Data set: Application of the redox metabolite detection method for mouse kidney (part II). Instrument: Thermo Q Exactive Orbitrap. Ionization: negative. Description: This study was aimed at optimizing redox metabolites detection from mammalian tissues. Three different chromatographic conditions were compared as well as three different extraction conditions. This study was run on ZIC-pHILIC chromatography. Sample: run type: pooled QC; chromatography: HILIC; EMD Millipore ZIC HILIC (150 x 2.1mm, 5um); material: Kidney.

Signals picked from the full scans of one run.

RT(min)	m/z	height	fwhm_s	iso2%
1.75	819.521	8.4e5	9	20
1.75	745.506	8.1e5	7	-
1.75	776.503	7.7e5	7	27
1.75	857.524	6.8e5	9	22
1.75	909.554	6.3e5	9	24
1.75	881.524	5.9e5	7	-
1.75	808.517	5.9e5	7	-
1.75	841.508	5.3e5	9	-
1.75	390.745	5.3e5	7	-
1.75	883.537	4.6e5	7	-
1.75	771.522	4.3e5	7	-
1.75	793.506	4.3e5	7	-
1.75	416.761	3.9e5	8	-
1.75	770.515	3.8e5	15	-
1.75	769.506	3.8e5	9	-
1.75	786.538	3.3e5	6	-
1.75	473.309	3.0e5	7	-
1.75	475.265	2.7e5	7	-
1.75	474.257	2.5e5	7	-
1.75	721.506	2.3e5	7	-
1.75	795.520	2.3e5	6	-
1.75	486.256	2.1e5	6	-
1.75	403.753	1.7e5	6	-
1.75	861.555	1.7e5	6	-
1.75	473.249	1.4e5	6	-
1.75	830.501	1.4e5	6	-
1.75	83.060	1.4e5	9	-
1.75	96.170	1.1e5	7	-
1.75	90.062	1.1e5	7	-
1.75	96.169	1.0e5	9	-
1.75	90.060	8.2e4	6	-
1.77	627.502	3.0e5	7	19
1.77	585.436	1.2e5	7	-
1.78	772.532	4.7e5	19	-
1.78	833.521	2.7e5	7	-
1.78	402.746	2.5e5	7	-
1.78	321.211	2.3e5	7	-
1.78	432.279	1.7e5	7	-
1.78	476.272	1.5e5	6	-
1.78	758.504	1.3e5	6	-
1.78	489.278	1.0e5	6	-
1.78	337.311	9.3e4	7	-
1.78	473.283	9.0e4	6	-
1.78	379.754	9.0e4	4	-
1.78	327.290	8.7e4	10	-
1.78	307.195	7.8e4	6	-
1.78	697.294	7.7e4	6	-
1.80	746.514	7.7e5	15	-
1.80	309.174	7.6e5	10	-
1.80	788.526	6.3e5	15	-
1.80	421.227	4.8e5	7	-
1.80	791.546	2.4e5	6	-
1.80	838.565	2.3e5	6	-
1.80	367.358	2.1e5	6	-
1.80	485.279	9.4e4	4	-
1.80	406.264	9.3e4	6	-
1.80	333.153	8.1e4	6	-
1.80	457.279	7.9e4	6	-
1.82	381.232	9.3e4	7	-
1.83	869.577	6.4e5	17	-
1.83	878.596	5.9e5	17	-
1.83	555.274	5.6e5	12	-
1.83	845.579	5.3e5	14	-
1.83	890.560	4.6e5	13	-
1.83	311.295	3.0e5	7	-
1.83	895.594	3.0e5	20	-
1.83	740.524	2.8e5	16	-
1.83	397.227	2.6e5	10	-
1.83	279.163	2.4e5	9	-
1.83	410.001	2.2e5	9	-
1.83	295.264	2.1e5	7	-
1.83	365.343	2.0e5	9	-
1.83	537.508	2.0e5	9	-
1.83	644.601	1.6e5	4	-
1.83	432.221	1.5e5	8	-
1.83	441.253	1.5e5	10	-
1.83	386.237	1.3e5	4	-
1.83	671.467	1.3e5	4	-
1.83	354.204	1.3e5	6	-
1.83	255.251	1.2e5	9	-
1.83	434.237	1.1e5	7	-
1.83	529.305	9.8e4	3	-
1.83	383.354	9.4e4	4	-
1.83	510.292	9.1e4	4	-
1.84	365.164	3.8e5	8	-
1.85	297.153	9.0e5	9	-
1.85	342.247	5.9e5	11	-
1.85	302.221	5.6e5	8	-
1.85	95.980	5.1e5	119	-
1.85	312.172	4.3e5	9	-
1.85	876.581	3.6e5	10	-
1.85	828.579	3.6e5	7	-
1.85	892.574	3.2e5	13	-
1.85	337.206	2.8e5	9	-
1.85	851.569	2.2e5	9	-
1.85	96.286	2.0e5	7	-
1.85	816.543	1.8e5	6	-
1.85	255.215	1.7e5	4	-
1.85	355.264	1.7e5	10	-
1.85	388.253	1.6e5	7	-
1.85	96.398	1.6e5	7	-
1.85	257.990	1.5e5	4	-
1.85	313.164	1.3e5	11	-
1.85	357.280	1.2e5	7	-
1.85	268.236	1.1e5	6	-
1.85	93.620	1.1e5	14	-
1.87	531.272	9.3e4	6	-
1.87	299.259	9.4e5	7	-
1.87	331.264	6.9e5	11	-
1.87	870.591	6.5e5	22	-
1.87	353.201	5.3e5	9	-
1.87	824.548	4.9e5	12	-
1.87	536.505	4.1e5	14	-
1.87	840.545	3.5e5	17	-
1.87	313.078	2.9e5	10	-
1.87	94.734	1.8e5	13	-
1.87	223.028	1.7e5	9	-
1.87	896.604	1.7e5	22	-
1.87	94.732	1.7e5	16	-
1.87	297.280	1.6e5	10	-
1.87	239.202	1.5e5	6	-
1.87	556.277	1.4e5	13	-
1.87	315.232	1.2e5	4	-
1.89	251.201	4.8e5	9	-
1.89	507.272	2.4e5	11	-
1.89	344.154	2.0e5	7	-
1.89	325.217	1.9e5	7	-
1.90	846.592	6.6e5	23	-
1.90	722.516	6.6e5	19	-
1.90	267.233	6.1e5	10	-
1.90	894.591	5.9e5	16	-
1.90	347.034	5.3e5	8	-
1.90	850.566	3.9e5	13	-
1.90	790.542	3.9e5	16	-
1.90	96.977	3.6e5	102	-
1.90	362.237	3.3e5	7	-
1.90	275.201	3.1e5	4	-
1.90	509.288	3.1e5	3	-
1.90	391.024	3.0e5	9	-
1.90	271.228	2.9e5	13	-
1.90	864.545	2.6e5	10	-
1.90	96.287	2.5e5	14	-
1.90	270.252	2.4e5	9	-
1.90	614.458	2.2e5	9	-
1.90	826.562	2.1e5	14	-
1.90	315.290	2.1e5	14	-
1.90	285.222	2.0e5	12	-
1.90	132.929	1.8e5	35	-
1.90	307.989	1.4e5	8	-
1.90	390.240	1.2e5	7	-
1.90	330.243	1.1e5	6	-
1.90	394.007	1.1e5	10	-
1.90	273.186	1.0e5	4	-
1.90	349.009	9.9e4	4	-
1.90	346.170	9.4e4	10	-
1.92	454.968	3.2e5	10	-
1.92	291.124	1.5e5	9	-
1.92	762.553	5.5e5	20	-
1.92	297.244	4.8e5	9	-
1.92	227.997	4.5e5	9	-
1.92	233.155	2.9e5	15	-
1.92	235.170	2.4e5	12	-
1.92	320.001	2.3e5	5	-
1.92	291.003	2.3e5	8	-
1.92	474.689	2.1e5	4	-
1.92	440.953	2.1e5	7	-
1.92	243.196	2.1e5	5	-
1.92	281.264	2.0e5	7	-
1.92	251.129	2.0e5	6	-
1.92	323.259	1.9e5	3	-
1.92	295.228	1.9e5	10	-
1.92	473.682	1.8e5	3	-
1.92	320.993	1.5e5	6	-
1.92	294.207	1.4e5	8	-
1.92	332.005	1.3e5	6	-
1.92	317.990	1.0e5	7	-
1.92	673.485	1.0e5	4	-
1.92	319.228	8.2e4	3	-
1.94	280.101	1.1e5	9	-
1.95	278.221	5.8e5	8	-
1.95	265.157	4.4e5	7	-
1.95	324.091	4.1e5	8	-
1.95	205.160	2.7e5	23	-
1.95	275.008	2.1e5	8	-
1.95	485.682	2.1e5	13	-
1.95	243.016	1.7e5	7	-
1.95	249.186	1.6e5	6	-
1.95	545.271	1.6e5	10	-
1.95	322.076	1.6e5	3	-
1.95	300.263	1.3e5	12	-
1.95	248.080	1.3e5	7	-
1.95	256.191	1.2e5	7	-
1.95	531.273	1.1e5	5	-
1.95	483.273	1.1e5	13	-
1.95	260.992	1.1e5	5	-
1.95	461.683	1.1e5	7	-
1.95	236.096	9.4e4	7	-
1.96	223.170	8.6e5	9	-
1.96	321.001	1.5e5	9	-
1.97	91.022	7.7e5	60	-
